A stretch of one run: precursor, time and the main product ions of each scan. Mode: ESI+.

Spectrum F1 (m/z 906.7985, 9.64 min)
132.984 20
158.960 29
226.952 86
362.930 26
430.917 100
451.211 22
498.905 65
499.912 20
566.886 30
602.001 19

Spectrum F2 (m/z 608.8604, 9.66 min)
135.009 17
158.958 21
200.952 100
218.919 25
265.965 14
267.122 16
307.287 15
336.930 57
471.372 14
516.452 14

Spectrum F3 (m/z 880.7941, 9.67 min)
226.953 35
268.940 20
336.934 36
401.928 25
404.915 28
430.869 20
472.899 100
515.372 19
537.904 18
540.886 44

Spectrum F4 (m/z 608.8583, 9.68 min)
132.988 8
158.970 8
200.952 100
201.958 14
203.015 8
226.953 11
279.226 9
322.111 10
336.928 13
341.706 8

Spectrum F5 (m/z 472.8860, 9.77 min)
129.984 13
132.988 15
134.997 13
200.952 100
202.956 21
252.868 14
294.941 13
410.246 14
471.326 15
471.377 21

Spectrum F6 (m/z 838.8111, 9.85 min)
135.006 12
173.079 12
226.953 100
270.974 12
294.944 28
362.926 40
430.914 93
431.921 20
498.908 18
563.388 11

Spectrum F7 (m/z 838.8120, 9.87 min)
158.965 36
226.953 100
291.904 15
294.935 16
362.926 40
364.937 17
430.914 99
433.361 16
436.000 19
498.900 28

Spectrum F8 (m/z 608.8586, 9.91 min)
135.008 14
158.964 13
200.953 100
202.953 13
226.955 26
226.976 15
320.863 13
336.928 37
362.928 13
606.517 16

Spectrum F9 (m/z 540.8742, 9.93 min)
178.057 10
197.971 12
200.953 100
226.952 30
238.121 10
339.259 10
379.922 11
415.291 14
506.326 10
539.309 12

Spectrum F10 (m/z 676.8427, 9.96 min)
200.954 22
226.956 20
265.983 14
310.919 13
336.927 100
404.914 59
406.954 18
470.072 13
472.906 24
474.987 14

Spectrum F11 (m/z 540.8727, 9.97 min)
129.987 12
133.986 13
135.004 26
200.951 100
222.966 11
270.889 11
310.926 11
336.917 10
391.117 11
419.190 12

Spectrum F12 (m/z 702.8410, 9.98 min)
158.962 34
226.951 100
277.178 13
294.937 18
362.927 55
373.352 12
380.752 14
405.270 13
430.922 27
459.419 13

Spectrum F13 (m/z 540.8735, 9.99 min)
158.963 28
159.875 17
196.105 12
200.952 100
226.954 50
242.961 11
288.879 13
327.101 11
373.125 13
539.364 15

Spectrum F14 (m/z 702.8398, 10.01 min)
158.963 7
200.954 5
226.952 100
227.960 13
279.978 7
294.940 14
362.924 21
378.333 5
430.916 16
700.530 6

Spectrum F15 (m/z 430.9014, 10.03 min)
90.976 14
158.966 100
161.032 14
184.886 16
200.959 13
226.954 56
227.032 13
227.954 18
228.957 11
349.177 16

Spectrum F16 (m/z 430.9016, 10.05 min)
149.024 9
150.126 10
158.965 100
191.071 9
197.001 11
226.955 39
227.954 9
311.298 10
363.107 11
429.323 10

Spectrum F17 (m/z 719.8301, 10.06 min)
129.988 29
158.967 76
226.955 100
243.943 35
310.951 30
311.936 49
329.208 28
378.914 46
393.316 30
540.882 29

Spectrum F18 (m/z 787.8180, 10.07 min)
153.062 16
223.097 14
226.952 100
362.927 24
378.915 34
379.918 17
446.917 15
447.899 18
448.891 16
692.838 20

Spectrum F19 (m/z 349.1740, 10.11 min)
119.083 100
149.123 65
208.944 80
210.051 71
231.065 85
234.042 61
289.146 99
305.211 83
329.196 79
347.183 86

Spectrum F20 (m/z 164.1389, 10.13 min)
115.054 7
119.063 7
120.079 15
122.098 22
133.084 6
134.097 46
135.105 100
136.110 16
148.114 25
149.119 27

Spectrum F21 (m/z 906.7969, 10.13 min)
226.952 53
271.017 17
294.935 26
362.935 54
430.919 100
431.011 16
432.912 23
498.901 33
634.878 22
677.547 16

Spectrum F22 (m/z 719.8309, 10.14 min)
158.964 19
200.948 19
226.952 100
288.169 19
308.911 19
310.922 30
362.921 24
392.240 21
516.267 25
598.860 20

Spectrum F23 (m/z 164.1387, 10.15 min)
106.065 7
120.083 15
121.088 18
123.095 5
134.097 42
135.105 100
136.108 22
148.113 25
149.121 26
150.125 7

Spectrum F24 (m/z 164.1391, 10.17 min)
106.065 6
120.081 8
121.089 13
124.082 7
134.098 71
135.105 100
136.105 13
148.112 12
149.120 19
150.126 11

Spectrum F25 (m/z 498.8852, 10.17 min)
90.975 14
158.966 100
161.057 9
207.062 11
226.951 58
227.955 10
245.084 10
301.195 11
380.217 11
497.315 10

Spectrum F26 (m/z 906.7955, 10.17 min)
226.949 82
294.936 25
362.922 32
430.910 100
462.864 21
498.908 55
566.885 30
634.879 55
702.857 27
770.858 34

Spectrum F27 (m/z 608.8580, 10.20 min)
121.065 10
158.965 13
200.955 100
226.953 16
265.974 10
270.990 11
336.927 13
336.933 13
558.810 10
606.414 10

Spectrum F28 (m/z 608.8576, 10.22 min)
200.952 100
226.950 30
265.963 19
268.943 21
270.976 33
336.928 67
394.893 13
404.913 35
471.355 26
472.906 17

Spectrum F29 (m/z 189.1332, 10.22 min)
133.092 18
134.097 100
135.107 26
146.085 20
148.118 18
149.122 68
159.086 28
172.114 22
174.117 18
187.125 22

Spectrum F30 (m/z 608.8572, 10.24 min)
135.003 8
158.968 10
200.952 100
226.955 30
270.972 11
336.924 16
434.867 9
528.841 12
544.326 9
606.518 9

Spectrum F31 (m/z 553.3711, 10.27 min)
188.994 23
216.921 25
226.957 31
263.204 22
313.181 100
321.832 20
336.926 22
550.633 37
551.359 25
551.625 27

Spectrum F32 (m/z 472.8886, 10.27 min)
136.112 16
197.977 21
200.955 100
203.001 17
226.952 19
265.969 20
267.073 17
267.096 22
420.858 17
471.333 36

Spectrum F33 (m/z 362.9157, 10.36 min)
90.975 20
151.144 17
158.963 100
160.948 13
275.213 14
277.141 13
302.173 14
345.212 17
347.156 18
361.246 13

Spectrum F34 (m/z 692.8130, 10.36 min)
217.928 17
218.919 18
226.955 100
268.933 17
270.971 20
336.931 20
352.898 20
402.051 17
570.889 17
648.411 17

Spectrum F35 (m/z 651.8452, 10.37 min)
104.991 16
158.967 29
200.954 19
226.954 100
227.944 23
242.961 21
329.167 18
379.937 22
388.849 16
525.879 18

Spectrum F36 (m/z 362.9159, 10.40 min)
148.114 13
149.123 22
150.131 23
158.965 100
159.968 16
179.129 14
201.013 14
226.952 47
240.051 17
253.141 17

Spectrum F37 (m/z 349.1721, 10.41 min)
156.170 100
178.991 84
216.040 73
218.049 93
239.090 76
240.261 89
293.133 93
332.200 98

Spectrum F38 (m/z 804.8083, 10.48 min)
158.964 32
200.965 13
226.953 100
294.938 13
312.975 13
378.914 14
430.917 17
447.906 19
463.880 14
735.923 15

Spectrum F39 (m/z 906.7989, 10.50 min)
226.953 57
362.927 100
420.887 35
430.916 73
431.922 20
432.921 22
472.904 25
498.899 51
566.886 53
702.867 20

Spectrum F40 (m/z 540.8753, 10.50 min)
90.977 13
129.990 24
135.004 13
135.025 10
158.967 30
200.955 100
226.952 26
265.967 10
269.872 13
294.922 10

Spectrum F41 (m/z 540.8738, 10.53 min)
90.981 12
129.984 11
135.002 20
136.000 13
158.964 34
200.953 100
226.951 21
271.050 15
355.153 11
538.596 12

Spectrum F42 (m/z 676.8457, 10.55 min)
200.952 30
226.954 29
229.962 28
268.937 35
270.977 43
336.928 47
349.281 23
401.940 34
404.916 100
472.903 57

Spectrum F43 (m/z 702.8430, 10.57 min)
153.057 8
158.968 21
226.909 10
226.953 100
227.955 12
294.940 19
362.928 38
430.918 16
432.852 9
700.599 10

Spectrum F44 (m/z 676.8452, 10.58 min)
200.950 62
226.953 74
336.926 100
362.925 25
363.930 25
404.909 39
469.927 30
472.906 40
499.890 19
540.900 22

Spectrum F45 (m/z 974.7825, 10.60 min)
226.952 60
308.862 21
362.926 26
430.918 100
442.896 22
498.904 43
530.875 23
566.883 65
634.882 35
745.798 23

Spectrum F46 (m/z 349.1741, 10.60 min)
150.129 75
291.156 69
329.182 100
332.359 39
333.169 51
344.921 76

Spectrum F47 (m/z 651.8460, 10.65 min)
120.989 20
158.964 30
175.035 20
197.042 20
200.955 32
226.953 100
243.944 28
278.070 16
316.042 17
366.894 17

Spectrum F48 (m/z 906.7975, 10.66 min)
226.952 100
243.936 17
294.941 18
362.925 40
430.914 84
498.904 43
499.897 21
566.888 27
634.899 18
902.700 16

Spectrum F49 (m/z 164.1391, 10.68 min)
105.060 8
106.068 7
120.080 13
134.097 90
135.104 100
136.109 13
146.096 14
147.104 7
148.112 16
149.119 34

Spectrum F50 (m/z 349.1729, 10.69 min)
164.934 40
213.113 85
230.053 82
237.100 63
243.293 100
279.113 51

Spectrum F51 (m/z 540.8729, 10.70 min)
177.094 14
200.953 100
202.989 14
226.085 13
226.947 25
268.849 12
270.984 13
283.261 14
324.178 12
415.871 13

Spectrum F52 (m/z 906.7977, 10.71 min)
158.965 25
226.952 72
294.945 32
303.018 15
362.928 83
393.316 20
430.916 100
431.922 16
498.897 51
566.893 33

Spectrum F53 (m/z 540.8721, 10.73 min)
129.989 12
132.988 12
135.000 22
158.966 20
174.953 12
200.951 100
201.954 12
202.993 12
226.950 30
336.924 23

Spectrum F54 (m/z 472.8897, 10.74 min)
132.986 27
134.998 15
200.953 100
222.123 16
226.953 27
243.942 14
266.991 14
270.985 15
352.983 16
471.233 22

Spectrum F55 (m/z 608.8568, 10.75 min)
147.009 12
197.979 13
200.952 77
226.955 44
235.127 14
265.968 20
336.928 100
404.916 46
450.319 15
472.905 18

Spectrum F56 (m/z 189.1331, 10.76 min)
132.079 14
133.084 13
134.097 77
135.105 18
146.094 16
149.121 100
150.125 16
160.114 14
174.113 27
189.131 13

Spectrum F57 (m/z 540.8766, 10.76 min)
129.992 32
135.003 16
158.965 24
200.952 100
218.963 19
226.952 22
270.982 24
300.166 16
336.928 16
453.297 15

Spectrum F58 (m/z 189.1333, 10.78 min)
106.064 16
132.113 13
134.096 100
148.111 13
149.120 89
150.125 12
157.086 12
158.093 13
160.111 11
173.110 15

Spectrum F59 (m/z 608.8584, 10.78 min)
123.037 14
158.966 16
200.953 100
202.967 13
226.948 29
265.964 32
268.940 14
270.977 39
279.189 16
337.023 14

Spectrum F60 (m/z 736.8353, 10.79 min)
226.954 100
362.932 35
430.916 29
447.890 16
498.897 18
600.864 19
625.907 17
634.868 18
702.872 18
733.576 17

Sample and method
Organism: Acropora yongei
Instrument: maXis
Preparation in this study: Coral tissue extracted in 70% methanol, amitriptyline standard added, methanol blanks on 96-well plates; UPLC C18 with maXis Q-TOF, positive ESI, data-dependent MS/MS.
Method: C18 UPLC, positive ESI, maXis Q-TOF
Material: coral tissue extract
Extract: 70% methanol
Project: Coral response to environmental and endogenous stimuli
